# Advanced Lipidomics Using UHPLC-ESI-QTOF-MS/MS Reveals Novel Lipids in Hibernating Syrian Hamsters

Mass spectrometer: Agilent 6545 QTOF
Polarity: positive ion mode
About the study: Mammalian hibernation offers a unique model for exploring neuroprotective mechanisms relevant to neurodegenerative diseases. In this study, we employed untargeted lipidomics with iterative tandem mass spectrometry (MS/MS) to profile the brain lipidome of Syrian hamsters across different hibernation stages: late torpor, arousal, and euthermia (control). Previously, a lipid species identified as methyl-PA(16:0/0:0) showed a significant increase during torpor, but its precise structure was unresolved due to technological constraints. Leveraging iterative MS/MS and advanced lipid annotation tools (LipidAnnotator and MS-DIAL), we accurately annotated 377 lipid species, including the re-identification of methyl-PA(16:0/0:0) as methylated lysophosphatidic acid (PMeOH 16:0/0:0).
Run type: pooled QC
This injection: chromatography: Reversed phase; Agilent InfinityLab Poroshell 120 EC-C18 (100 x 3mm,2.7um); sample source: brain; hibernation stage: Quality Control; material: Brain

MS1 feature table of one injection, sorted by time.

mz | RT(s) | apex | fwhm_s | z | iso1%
1666.006 | 459 | 7.3e2 | 9 | 1 | 114
1496.068 | 460 | 5.5e3 | 7 | 1 | 87
1518.049 | 460 | 2.2e3 | 7 | 1 | 99
1596.096 | 460 | 2.2e3 | 7 | 1 | 108
1622.038 | 460 | 1.7e3 | 7 | 1 | 79
850.476 | 460 | 1.6e3 | 11 | 1 | 52
737.585 | 460 | 1.4e3 | 9 | - | -
906.478 | 460 | 1.2e3 | 8 | - | -
1619.082 | 460 | 1.2e3 | 6 | - | -
916.485 | 460 | 1.0e3 | 9 | - | -
824.460 | 460 | 8.6e2 | 7 | - | -
178.126 | 460 | 8.0e2 | 17 | - | -
1248.743 | 460 | 7.7e2 | 5 | 2 | 109
1619.007 | 460 | 7.6e2 | 7 | 1 | 106
802.478 | 461 | 5.7e3 | 7 | 1 | 54
868.617 | 461 | 5.0e3 | 6 | 1 | 52
1550.018 | 461 | 4.3e3 | 6 | 1 | 88
890.491 | 461 | 3.4e3 | 10 | 1 | 62
1572.000 | 461 | 2.6e3 | 6 | 1 | 99
1593.983 | 461 | 2.2e3 | 6 | 1 | 107
996.434 | 461 | 1.3e3 | 9 | 1 | 65
1540.032 | 461 | 1.2e3 | 7 | 1 | 90
1604.064 | 461 | 1.1e3 | 6 | 1 | 88
623.504 | 461 | 9.1e2 | 6 | - | -
1645.025 | 462 | 1.2e3 | 9 | - | -
876.624 | 462 | 9.9e2 | 7 | - | -
1642.010 | 462 | 8.6e2 | 7 | - | -
988.488 | 462 | 8.5e2 | 10 | - | -
1237.751 | 462 | 8.5e2 | 7 | 2 | 110
427.388 | 462 | 7.3e2 | 14 | - | -
848.480 | 463 | 1.3e3 | 11 | 1 | 46
893.464 | 463 | 9.0e2 | 8 | 1 | 56
787.646 | 464 | 1.3e3 | 6 | - | -
858.600 | 465 | 8.3e3 | 9 | 1 | 53
1546.083 | 465 | 5.9e3 | 7 | 1 | 97
916.653 | 465 | 2.7e3 | 10 | 1 | 65
1568.066 | 465 | 2.1e3 | 8 | 1 | 106
1590.046 | 465 | 1.6e3 | 8 | 1 | 103
1614.145 | 465 | 9.9e2 | 8 | 1 | 116
807.022 | 465 | 9.1e2 | 5 | - | -
